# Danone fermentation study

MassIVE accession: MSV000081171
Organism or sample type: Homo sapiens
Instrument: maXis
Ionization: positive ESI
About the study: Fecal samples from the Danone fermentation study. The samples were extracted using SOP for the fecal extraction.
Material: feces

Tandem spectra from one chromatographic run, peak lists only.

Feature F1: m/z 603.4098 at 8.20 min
[(87.0442,42),(99.0639,28),(99.0791,58),(128.9617,46),(158.9651,29),(162.9064,99),(166.0291,30),(175.1357,35),(177.1214,35),(226.9570,54),(242.8461,30),(270.9695,28),(283.1249,30),(329.1809,32),(330.2415,28),(337.0620,28),(338.0562,30),(358.1082,43),(362.2552,39),(396.9506,43),(406.8959,42),(488.7881,28),(514.6916,30),(600.4688,43),(601.3438,39),(601.4233,81),(601.4670,41),(603.4099,999)]

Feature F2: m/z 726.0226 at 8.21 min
[(99.0816,204),(101.0957,234),(117.0870,162),(175.1321,829),(184.8767,166),(233.1768,264),(263.9851,242),(273.1894,196),(291.2150,179),(302.2021,280),(331.2172,183),(360.2458,234),(360.7554,242),(389.2534,349),(447.2794,327),(505.3301,327),(563.3686,276),(564.3859,319),(608.8672,191),(680.4617,166),(702.6919,166),(722.4885,208),(722.5964,353),(722.9870,162),(723.3912,417),(723.6068,442),(724.4651,247),(726.0255,999)]

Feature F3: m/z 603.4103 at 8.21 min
[(82.0354,39),(90.9748,60),(100.0828,37),(115.0730,29),(128.9494,30),(135.0050,29),(163.9101,34),(169.0015,28),(184.8873,27),(200.9487,52),(213.1129,39),(226.9495,74),(242.8439,36),(264.9307,27),(277.1827,35),(293.1075,27),(305.0471,46),(310.3181,28),(337.1044,59),(528.3402,30),(543.2941,33),(570.6555,30),(578.0403,49),(600.9241,63),(601.3908,36),(601.4360,63),(601.4789,83),(603.4106,999)]

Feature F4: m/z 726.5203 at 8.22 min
[(99.0816,151),(101.0959,142),(115.0721,191),(117.0934,382),(175.1301,469),(215.1471,176),(233.1791,290),(244.1641,225),(273.1886,311),(302.1991,327),(311.2171,145),(313.2018,188),(331.2401,182),(331.7351,185),(389.2473,345),(447.3029,259),(680.4098,157),(717.5027,296),(718.0007,225),(722.5945,253),(723.3940,370),(723.4682,247),(723.5664,160),(723.5962,231),(724.4050,148),(724.4734,364),(725.0182,253),(726.5189,999)]

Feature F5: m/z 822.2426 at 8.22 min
[(117.0874,150),(159.1362,168),(165.1011,223),(184.8929,223),(198.9214,205),(226.9577,229),(249.1117,193),(325.3631,211),(372.1643,156),(431.9118,156),(432.9664,187),(465.2071,150),(507.3457,156),(621.4236,168),(622.3890,163),(688.7512,150),(727.4891,223),(733.8338,174),(792.0142,163),(803.3741,168),(813.9354,223),(817.2270,235),(818.7993,156),(819.5037,150),(819.5567,180),(819.9436,211),(820.5959,187),(822.2438,999)]

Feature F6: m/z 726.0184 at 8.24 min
[(115.0729,183),(157.1047,208),(175.1333,315),(184.8905,183),(186.1218,268),(226.9538,285),(242.8497,179),(244.1717,162),(250.0693,238),(273.1874,361),(305.1636,191),(331.2196,319),(387.2191,153),(389.2480,268),(434.2076,191),(447.2974,340),(488.8537,204),(713.8706,166),(718.0151,336),(722.4575,170),(722.5773,366),(723.3882,429),(723.5811,170),(724.4136,179),(724.4656,183),(726.0183,999)]

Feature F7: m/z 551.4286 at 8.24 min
[(87.0435,234),(119.0860,285),(121.1022,441),(132.0998,311),(150.1262,337),(171.1157,272),(175.1459,856),(189.1170,285),(190.1142,272),(210.1080,480),(239.2352,246),(249.1561,272),(259.1876,246),(267.2131,441),(280.2314,415),(295.2119,246),(298.3456,999),(299.3482,285),(306.9771,272),(308.2149,285),(338.1047,259),(385.2958,285),(417.1696,259),(435.7835,376),(501.3105,259),(548.8700,272),(549.3927,246),(549.7971,363)]

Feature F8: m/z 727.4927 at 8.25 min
[(99.0796,77),(101.0953,71),(115.0753,68),(120.9903,57),(157.1223,98),(185.1174,70),(233.1751,84),(244.1718,80),(252.8800,64),(302.2030,63),(313.2031,61),(420.9325,51),(429.2731,54),(447.2923,83),(457.2881,54),(476.8390,61),(505.3296,90),(563.3704,112),(599.4401,100),(621.4318,114),(631.3987,67),(651.9558,54),(697.1230,51),(712.0759,52),(724.4631,76),(724.9590,70),(725.5087,58),(727.4896,999)]

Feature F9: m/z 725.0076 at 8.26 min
[(117.0900,999),(157.1227,485),(168.1129,297),(184.8886,492),(185.1057,239),(186.1236,297),(226.9531,608),(244.1611,246),(273.1878,261),(301.1885,246),(337.0995,579),(352.8940,246),(388.8509,297),(505.3181,275),(515.3159,232),(599.4427,340),(600.4286,340),(621.4099,340),(679.4575,333),(711.9817,246),(713.6017,253),(721.4713,253),(721.5398,268),(721.8387,232),(722.4951,326),(722.5936,319),(723.3671,463),(723.4604,297)]

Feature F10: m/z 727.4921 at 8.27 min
[(90.9771,55),(115.0757,41),(117.0908,32),(140.0626,48),(184.1172,37),(215.1455,50),(273.1852,60),(311.2148,37),(320.8620,48),(331.2111,61),(337.1057,32),(429.2878,57),(488.8711,41),(505.3285,89),(516.8339,34),(524.8566,42),(599.2674,54),(599.4188,45),(679.4529,37),(685.4360,42),(701.1248,38),(717.5061,71),(719.4703,39),(724.5509,36),(724.9704,65),(725.0334,38),(725.5151,79),(727.4889,999)]

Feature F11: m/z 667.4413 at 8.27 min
[(87.0463,289),(87.8763,85),(88.0485,209),(190.9217,83),(195.0957,80),(226.9558,108),(227.9504,93),(229.1444,157),(241.1089,98),(256.9649,83),(346.7910,134),(353.0923,90),(362.9078,80),(433.2037,80),(475.2884,85),(508.4404,90),(573.3819,80),(599.3777,126),(599.4273,999),(600.4406,240),(601.4504,106),(621.4175,346),(622.4057,83),(625.3996,85),(646.4319,170),(646.9344,173),(665.4106,150),(665.4557,88)]

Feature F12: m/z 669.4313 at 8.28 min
[(81.0326,18),(87.0441,69),(90.9751,36),(101.1008,14),(138.0050,9),(145.0842,21),(175.1352,10),(203.1295,12),(226.9532,14),(229.1435,11),(254.1418,10),(258.1539,17),(354.2022,10),(359.2169,13),(599.4263,111),(600.4451,26),(601.4363,11),(621.4027,30),(646.4189,17),(646.9415,25),(647.3875,10),(647.4582,10),(657.9079,11),(661.2078,10),(665.9495,10),(666.9564,119),(667.4448,119),(669.4326,999)]

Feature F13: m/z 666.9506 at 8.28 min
[(81.0326,164),(87.0442,999),(99.1191,95),(198.0868,131),(203.1263,197),(226.9528,239),(258.1666,140),(293.9976,101),(305.1160,101),(346.7921,140),(352.8827,95),(388.2612,140),(435.0667,98),(557.1694,104),(599.4269,850),(601.4331,104),(601.4593,101),(621.4133,164),(640.3942,125),(646.4245,248),(646.9380,364),(660.5197,104),(663.4578,224),(664.4572,253),(665.0768,107),(666.9581,892)]

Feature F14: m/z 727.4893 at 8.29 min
[(117.0939,61),(157.1021,35),(157.1210,44),(160.0291,38),(226.9525,39),(243.2250,35),(252.8770,41),(273.1840,63),(301.6945,35),(320.8621,42),(322.8674,41),(337.1017,91),(344.8051,37),(402.2567,39),(408.3044,35),(563.3701,69),(583.7823,39),(599.4371,63),(720.5285,39),(724.4307,61),(724.4888,42),(724.8134,41),(725.0317,88),(725.1788,51),(725.4176,40),(725.5063,155),(725.6012,45),(727.4921,999)]

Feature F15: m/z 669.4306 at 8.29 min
[(81.0296,24),(87.0443,92),(90.9783,10),(117.0926,16),(158.9635,9),(198.0878,10),(226.9498,37),(229.1399,22),(337.1071,14),(362.9196,11),(430.9146,12),(599.4294,74),(600.3843,10),(600.4360,16),(601.4352,10),(607.8472,10),(609.3478,10),(611.0781,11),(621.4092,9),(646.3784,15),(646.4337,19),(646.9241,18),(665.9684,11),(666.2291,10),(666.8015,10),(666.9569,112),(667.4489,84),(669.4325,999)]

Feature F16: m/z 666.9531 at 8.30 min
[(87.0445,875),(88.0494,212),(90.9716,190),(147.0794,128),(200.1292,124),(226.9434,283),(229.1502,234),(239.2633,159),(255.1581,155),(280.8471,128),(311.2961,252),(337.1030,177),(341.1797,159),(360.2515,150),(385.2171,128),(450.8259,146),(503.3448,146),(531.3170,212),(598.8738,168),(599.4348,362),(633.6678,133),(646.4330,221),(646.9269,230),(664.4704,385),(666.9521,999)]

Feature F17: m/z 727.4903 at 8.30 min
[(81.0328,32),(117.0889,47),(146.1091,36),(158.9672,54),(226.9549,92),(233.1774,48),(283.9568,33),(284.9217,37),(320.8665,89),(337.1046,577),(338.1060,111),(355.9777,38),(377.2564,30),(388.8546,33),(413.2643,42),(423.2063,36),(430.9078,35),(524.8290,35),(599.4290,39),(658.1320,32),(707.8912,36),(710.8687,31),(724.4437,49),(724.5035,30),(724.9382,30),(725.0176,49),(725.4965,65),(727.4893,999)]

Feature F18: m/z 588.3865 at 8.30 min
[(80.9482,64),(87.0394,64),(90.9745,60),(95.0865,49),(128.9581,70),(140.1628,66),(176.9683,43),(184.8883,121),(203.1316,55),(214.9746,43),(227.1204,62),(235.1626,49),(249.1643,43),(264.1923,68),(269.8383,59),(296.8649,49),(315.1408,57),(327.2168,66),(456.8389,57),(481.5744,45),(553.3802,42),(585.3759,42),(585.9219,76),(586.4051,149),(588.3877,999)]

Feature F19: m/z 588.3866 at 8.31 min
[(81.0339,32),(99.0862,45),(101.0956,31),(124.9327,41),(157.0905,50),(184.8910,31),(206.1091,29),(206.1373,83),(226.9460,64),(233.1791,29),(242.2816,31),(247.1848,37),(305.2233,29),(310.3043,29),(313.1901,29),(317.9013,28),(318.8632,28),(354.8882,28),(363.1830,36),(370.2039,28),(549.3144,34),(565.4028,41),(565.8784,80),(585.4706,98),(585.8989,46),(586.4138,64),(586.4449,78),(588.3885,999)]

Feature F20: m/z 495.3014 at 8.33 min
[(93.0722,18),(133.0665,15),(139.1104,15),(142.0612,17),(158.9626,49),(200.9516,14),(216.9341,17),(223.0160,13),(226.9569,44),(242.2861,11),(269.0002,19),(289.1720,16),(307.1418,12),(360.8376,14),(362.9290,18),(368.2899,11),(378.8276,18),(430.9081,11),(446.8094,17),(455.0363,20),(467.4308,11),(470.5165,15),(490.7783,24),(492.9992,21),(493.2337,11),(493.3876,12),(493.5519,21),(495.3006,999)]

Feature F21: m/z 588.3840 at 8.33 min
[(90.9719,31),(107.0526,43),(145.0968,39),(158.9628,66),(184.8896,69),(215.0669,38),(216.9159,31),(221.1447,50),(226.9474,42),(249.1468,32),(264.1845,42),(317.1555,31),(333.1624,46),(353.2378,31),(381.2939,36),(402.2713,42),(426.8458,52),(429.2493,39),(451.3718,76),(529.2432,37),(544.3701,37),(552.3129,36),(553.3412,33),(574.3715,32),(585.4636,47),(585.9102,75),(586.4455,70),(588.3889,999)]

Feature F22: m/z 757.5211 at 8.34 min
[(81.0316,13),(117.0906,19),(158.9643,20),(175.1359,14),(176.1325,8),(216.9246,8),(226.9527,21),(233.1757,10),(273.1786,11),(287.1856,6),(291.2143,7),(294.9389,7),(365.1329,15),(366.1459,10),(447.2931,9),(487.3196,9),(519.3354,8),(564.3830,7),(603.4224,8),(621.4314,8),(719.4943,8),(746.5447,12),(753.8384,8),(754.5621,20),(755.0385,48),(755.3865,7),(755.5452,73),(757.5226,999)]

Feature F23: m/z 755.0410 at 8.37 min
[(117.0900,185),(175.1325,239),(215.1463,282),(226.9471,413),(233.1675,181),(236.1729,156),(242.1457,163),(273.1821,206),(291.2147,156),(329.1733,141),(331.2079,199),(360.2498,203),(371.2354,228),(389.2600,192),(447.2896,199),(546.3572,145),(619.4073,293),(737.5184,148),(738.5148,235),(747.0265,170),(748.9786,221),(753.5166,152),(755.0451,999)]

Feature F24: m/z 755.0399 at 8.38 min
[(117.0900,141),(128.9513,163),(131.0400,105),(175.1349,205),(184.8872,216),(186.1212,321),(216.9218,147),(233.1797,177),(244.1660,111),(273.1891,202),(297.8619,113),(302.2061,144),(371.2399,105),(505.3354,329),(561.3781,111),(563.3842,119),(681.9845,127),(748.0383,113),(751.5071,127),(752.5076,307),(753.0331,136),(755.0401,999)]

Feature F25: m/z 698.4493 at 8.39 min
[(87.0440,59),(117.0894,45),(133.0833,37),(158.9621,133),(200.1164,55),(204.1518,47),(226.9494,140),(235.1584,45),(294.9260,41),(301.1979,49),(342.9082,37),(346.9281,36),(351.2367,38),(428.2325,42),(430.9289,51),(503.3138,42),(516.3492,34),(528.6583,37),(530.8416,36),(558.2334,40),(592.4066,45),(675.4588,42),(676.9706,53),(677.4425,36),(695.1611,40),(695.4720,58),(695.9803,98),(698.4521,999)]

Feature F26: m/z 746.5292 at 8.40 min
[(81.0314,319),(99.0796,148),(101.0951,257),(117.0905,999),(175.1118,156),(175.1324,759),(186.1228,863),(215.1476,715),(226.9529,247),(233.1734,307),(244.1667,698),(273.1848,648),(302.2053,529),(305.8717,153),(331.2108,148),(337.1088,215),(362.9251,171),(389.2531,398),(447.3092,173),(505.3244,180),(506.3348,262),(563.3774,324),(621.4139,252),(679.4681,215),(737.5035,299),(743.4914,215),(744.1556,351),(744.8489,853)]

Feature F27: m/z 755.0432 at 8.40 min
[(81.0301,147),(117.0891,229),(175.1297,244),(226.9525,172),(233.1738,297),(244.1710,304),(251.1768,136),(273.1867,190),(302.2030,408),(313.1961,158),(331.2354,290),(331.7327,168),(337.1102,222),(365.1336,222),(369.8302,175),(389.2506,308),(429.2793,140),(445.2870,136),(447.2953,462),(448.2977,222),(505.3382,208),(563.3716,276),(603.3986,154),(621.4211,168),(679.4614,161),(747.0341,150),(753.4827,208),(755.0418,999)]

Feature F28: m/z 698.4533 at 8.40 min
[(87.0427,90),(90.9770,34),(145.0801,28),(158.9653,62),(184.8878,34),(226.9512,88),(241.1527,21),(255.1544,28),(301.2256,22),(320.8650,25),(337.1018,42),(337.1299,30),(338.1042,22),(387.2311,20),(430.9348,24),(509.3140,20),(535.3552,22),(559.9185,33),(582.3884,22),(646.4294,26),(670.4025,24),(675.4423,45),(675.9477,33),(694.9638,29),(695.4417,33),(695.9702,116),(696.4850,94),(698.4540,999)]

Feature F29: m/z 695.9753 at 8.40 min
[(81.0318,345),(87.0445,733),(140.0840,194),(150.1130,208),(157.1000,244),(207.0252,244),(226.9508,999),(301.2296,237),(309.1027,230),(341.1961,316),(352.8951,251),(412.9215,251),(498.8889,187),(556.8548,259),(558.1123,223),(559.2223,230),(588.8864,288),(622.2849,194),(646.9280,230),(648.3982,266),(675.9796,187),(676.4611,251),(692.8210,223),(692.9627,216),(693.4439,367),(693.5011,439),(694.4614,367),(695.9758,949)]

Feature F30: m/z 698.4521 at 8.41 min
[(87.0438,34),(158.9636,21),(175.1399,12),(200.1234,52),(226.9509,36),(229.1393,25),(258.1642,18),(287.1904,24),(337.0989,29),(430.9196,55),(475.3155,14),(516.8819,12),(553.3694,13),(573.3602,12),(586.9371,14),(628.5972,12),(675.4496,48),(675.9581,31),(695.5473,14),(695.8560,12),(695.9783,153),(696.1785,15),(696.4780,86),(696.5194,31),(696.8278,11),(698.4529,999)]

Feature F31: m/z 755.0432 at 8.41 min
[(117.0907,235),(175.1343,271),(184.1124,153),(184.8911,161),(213.1113,153),(226.9514,271),(233.1687,196),(244.1661,193),(255.1582,189),(302.2048,321),(302.7086,178),(331.2251,239),(360.2663,200),(365.1353,293),(389.2484,478),(447.2878,225),(505.3314,250),(563.3798,228),(621.4155,478),(679.4549,328),(737.4982,310),(746.5532,264),(747.0414,200),(749.7089,157),(751.4542,182),(751.5069,171),(753.4974,196),(755.0385,999)]

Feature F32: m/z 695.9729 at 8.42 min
[(87.0460,999),(89.0602,124),(158.9629,161),(186.9104,145),(190.8986,124),(203.1275,132),(216.9217,277),(226.1144,111),(226.9477,297),(241.0939,120),(267.1274,231),(329.2285,120),(337.1008,116),(420.8854,165),(430.9149,165),(526.6871,120),(659.4172,136),(661.4394,140),(675.4476,310),(675.8149,157),(675.9529,446),(676.4433,227),(676.4709,231),(692.4676,165),(693.4621,256),(693.5256,169),(693.7745,149),(695.9695,512)]

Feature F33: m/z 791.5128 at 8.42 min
[(150.1325,94),(158.9632,279),(184.8888,177),(226.9512,466),(284.0894,110),(337.1063,226),(338.1125,99),(350.8411,110),(352.8953,94),(420.8773,110),(447.9504,105),(604.4218,88),(614.6151,121),(656.9605,124),(756.4772,132),(756.5189,196),(757.0182,135),(757.5184,999),(757.9186,91),(758.0183,599),(758.4732,99),(758.5262,549),(759.0267,235),(760.4824,88),(787.6085,116),(788.5931,132),(788.7676,99),(789.5774,116)]

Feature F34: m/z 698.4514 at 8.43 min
[(81.0302,8),(87.0434,58),(90.9800,9),(200.1192,19),(203.1353,11),(226.9517,28),(229.1398,14),(261.1686,9),(287.1922,8),(302.2103,8),(311.3066,11),(337.1029,13),(355.2435,11),(365.1418,10),(420.8957,10),(430.9141,17),(498.8891,8),(566.8876,9),(620.1493,10),(646.4347,9),(648.3643,8),(661.4529,9),(675.4536,32),(675.9456,15),(676.4567,16),(695.9759,105),(696.4774,76),(698.4533,999)]

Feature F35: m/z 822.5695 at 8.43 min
[(101.0965,97),(158.9579,50),(216.9223,76),(226.9524,84),(325.2111,66),(344.9096,53),(346.7872,129),(349.8080,55),(389.2610,64),(409.7636,50),(421.9390,63),(447.8210,53),(467.8073,76),(525.3566,117),(545.8608,60),(563.3754,63),(566.2927,60),(583.3934,66),(612.4359,68),(615.6094,53),(616.7791,55),(699.9803,51),(786.5037,69),(819.6365,64),(820.4523,66),(820.5850,132),(820.9227,236),(822.5703,999)]

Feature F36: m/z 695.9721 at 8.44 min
[(87.0442,551),(137.0577,117),(158.9672,114),(200.1256,141),(203.1187,110),(216.9210,431),(226.1148,152),(226.9505,327),(295.1947,110),(337.1118,107),(354.8947,121),(355.2462,134),(399.2399,248),(420.8807,238),(422.9804,145),(559.3632,114),(646.9485,131),(650.6713,124),(661.4623,165),(675.1703,193),(675.4515,203),(675.9603,220),(676.4465,155),(692.4824,121),(693.4592,165),(695.9724,999)]

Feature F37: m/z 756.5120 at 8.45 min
[(75.0456,37),(90.9769,78),(117.0889,73),(158.9651,72),(159.1375,36),(175.1343,35),(185.1175,58),(216.9272,43),(233.1760,53),(244.1624,51),(273.1849,47),(331.2253,72),(337.1014,37),(339.1125,36),(373.9896,40),(389.2491,65),(447.2921,70),(453.2832,36),(487.3311,37),(563.3765,71),(621.4056,43),(681.4449,42),(737.5012,57),(747.5347,39),(753.5322,74),(754.0474,81),(754.4994,60),(756.5152,999)]

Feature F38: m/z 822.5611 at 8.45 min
[(186.0741,41),(216.9228,73),(226.9465,134),(228.8206,45),(365.1374,44),(370.1945,42),(371.7565,42),(430.9121,44),(437.2920,44),(496.3239,44),(515.8927,52),(554.8663,57),(555.2645,44),(563.3109,42),(613.4240,44),(621.4147,61),(704.2878,50),(741.4280,42),(757.5249,69),(783.0225,42),(787.5389,48),(793.0276,50),(797.5408,48),(819.6216,62),(820.5490,66),(820.6105,107),(820.9153,78),(822.5724,999)]

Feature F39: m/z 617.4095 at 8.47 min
[(99.0787,22),(117.0902,33),(161.1328,22),(166.0876,25),(186.1249,24),(206.1424,39),(218.9253,24),(226.9527,49),(264.1839,64),(317.1034,24),(337.1045,53),(339.2540,24),(351.2591,28),(410.8599,24),(429.2681,28),(448.9760,23),(454.9543,24),(467.3170,25),(574.4050,24),(594.4055,39),(594.9127,89),(595.4083,24),(614.3924,24),(614.9285,62),(615.4321,102),(615.5065,34),(615.5739,59),(617.4092,999)]

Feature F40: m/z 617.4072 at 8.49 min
[(157.1206,50),(158.1268,28),(158.9705,37),(161.0944,26),(177.1186,36),(184.8972,29),(203.0601,46),(208.9583,34),(213.0185,30),(226.9437,31),(235.2342,28),(337.1011,56),(355.2382,30),(371.2415,29),(429.2900,27),(575.9518,46),(582.4108,57),(587.6297,41),(596.0825,35),(596.8909,29),(611.8322,28),(614.5185,34),(614.9304,47),(615.4088,75),(615.4376,66),(615.5787,53),(615.7444,45),(617.4086,999)]

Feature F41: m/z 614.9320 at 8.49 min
[(93.8642,244),(117.0947,231),(139.0732,152),(158.9666,286),(184.8808,311),(185.8880,158),(205.0760,152),(226.9444,445),(286.8644,201),(346.3768,152),(352.8127,195),(407.3145,195),(469.3052,165),(474.3104,231),(482.9868,213),(496.8412,213),(497.3467,158),(534.3480,219),(568.8408,201),(583.3682,347),(594.9167,183),(595.3915,219),(611.3932,695),(611.8896,999),(612.4566,189),(612.8588,274),(613.3388,189),(614.9241,536)]

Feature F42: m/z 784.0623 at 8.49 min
[(80.9474,259),(117.0870,321),(158.9659,312),(184.8884,428),(186.1243,294),(200.9534,375),(218.9374,285),(226.9474,277),(244.1689,268),(302.2162,259),(303.2114,285),(337.1069,285),(338.2108,250),(356.7686,250),(400.3006,294),(511.2142,428),(522.3622,321),(577.5233,268),(655.1006,357),(683.4471,437),(699.4456,321),(721.7715,268),(737.4954,330),(757.9339,294),(778.5637,410),(779.9950,294),(780.4963,277),(784.0535,999)]

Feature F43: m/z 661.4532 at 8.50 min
[(87.0434,32),(148.9478,32),(157.1274,32),(158.9629,34),(184.8871,123),(203.1282,46),(206.1346,68),(215.1756,42),(226.9524,39),(233.0835,64),(252.8756,86),(264.1899,40),(322.7314,41),(341.9922,47),(354.8804,37),(360.2456,36),(524.8248,47),(545.4075,36),(565.5051,33),(592.8098,38),(615.7363,40),(636.3883,34),(647.4600,38),(658.4647,34),(658.9686,93),(659.4398,67),(659.7819,78),(661.4543,999)]

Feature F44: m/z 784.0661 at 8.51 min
[(117.0896,261),(184.0738,166),(184.8840,286),(200.9487,151),(213.1070,166),(215.1446,266),(260.2377,151),(317.0003,146),(320.8672,181),(371.2472,156),(381.2905,171),(389.2665,211),(505.3420,216),(545.0552,151),(563.3851,356),(648.6755,161),(660.5352,151),(713.9390,156),(720.4585,196),(721.4663,181),(731.7951,176),(760.3444,166),(763.9055,176),(776.4168,151),(780.5096,296),(781.5157,191),(781.5840,296),(784.0770,999)]

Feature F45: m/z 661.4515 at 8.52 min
[(99.0828,22),(115.0758,42),(117.0910,29),(133.0879,26),(184.8876,66),(206.1354,20),(226.9508,24),(235.1604,28),(252.8829,26),(296.1832,30),(320.8658,54),(331.2598,26),(355.7380,31),(397.7667,26),(403.2006,20),(456.8391,35),(467.2981,24),(522.8331,27),(524.7841,21),(563.1371,21),(594.8145,29),(607.5757,21),(640.4245,31),(658.9781,40),(659.4315,28),(659.4824,45),(659.7523,24),(661.4536,999)]

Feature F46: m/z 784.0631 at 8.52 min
[(117.0909,205),(157.1243,154),(158.9651,158),(175.1325,265),(184.8889,192),(186.1188,252),(200.9497,154),(226.9502,171),(244.1632,162),(302.2039,265),(389.2559,145),(545.4155,149),(563.4151,145),(589.5456,209),(621.4040,171),(777.5325,252),(780.5076,307),(781.5818,145),(784.0637,999)]

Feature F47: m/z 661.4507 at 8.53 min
[(87.0375,22),(101.0970,22),(134.9999,22),(157.1215,19),(158.9635,30),(184.8866,39),(203.1266,19),(206.1391,42),(225.8904,17),(226.9536,34),(252.8698,17),(313.1982,24),(337.1057,24),(390.1606,25),(422.9077,18),(456.8461,20),(456.9643,24),(482.7608,16),(486.8357,19),(558.8708,19),(592.4430,17),(593.3901,17),(603.9188,22),(658.4812,27),(658.9348,19),(659.3027,19),(659.4729,24),(661.4520,999)]

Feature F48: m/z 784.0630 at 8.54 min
[(117.0910,237),(175.1347,344),(184.8897,173),(215.1429,162),(226.9513,107),(271.1447,151),(302.2059,160),(313.2030,138),(389.2549,154),(424.8358,107),(430.2877,102),(445.2655,107),(447.3000,160),(485.3417,138),(487.3313,157),(505.3402,171),(563.3771,217),(603.4280,127),(650.7832,173),(679.4569,171),(686.3923,138),(776.5532,143),(779.5349,149),(780.5211,220),(781.1788,102),(781.5255,102),(781.5761,102),(784.0648,999)]

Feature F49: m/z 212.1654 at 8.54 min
[(130.0862,999),(149.0633,62),(170.1883,43),(212.1640,582)]

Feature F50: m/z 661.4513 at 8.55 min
[(117.0880,16),(157.1232,36),(184.8919,45),(187.1206,21),(206.1380,30),(226.9528,59),(235.1550,17),(252.8717,25),(293.2003,17),(320.8640,20),(346.7738,19),(351.2474,20),(354.8953,19),(456.8505,31),(499.8887,16),(535.9875,16),(551.7377,16),(604.2643,18),(612.4128,19),(622.3740,16),(642.4321,17),(650.9675,20),(653.8635,17),(654.2635,17),(658.5015,22),(658.9770,91),(659.4724,60),(661.4543,999)]

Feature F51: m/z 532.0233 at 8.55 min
[(81.0279,40),(90.9720,48),(163.1109,40),(175.1307,40),(190.9179,48),(213.1021,38),(226.9500,290),(244.1649,47),(270.9745,38),(282.8901,40),(329.2078,43),(339.0648,80),(350.8053,52),(350.8759,40),(360.2053,37),(382.6901,47),(394.8951,48),(430.9030,67),(446.7724,40),(458.9535,53),(486.4737,48),(518.8987,62),(519.1379,42),(522.9134,40),(530.3525,83),(532.0237,999)]
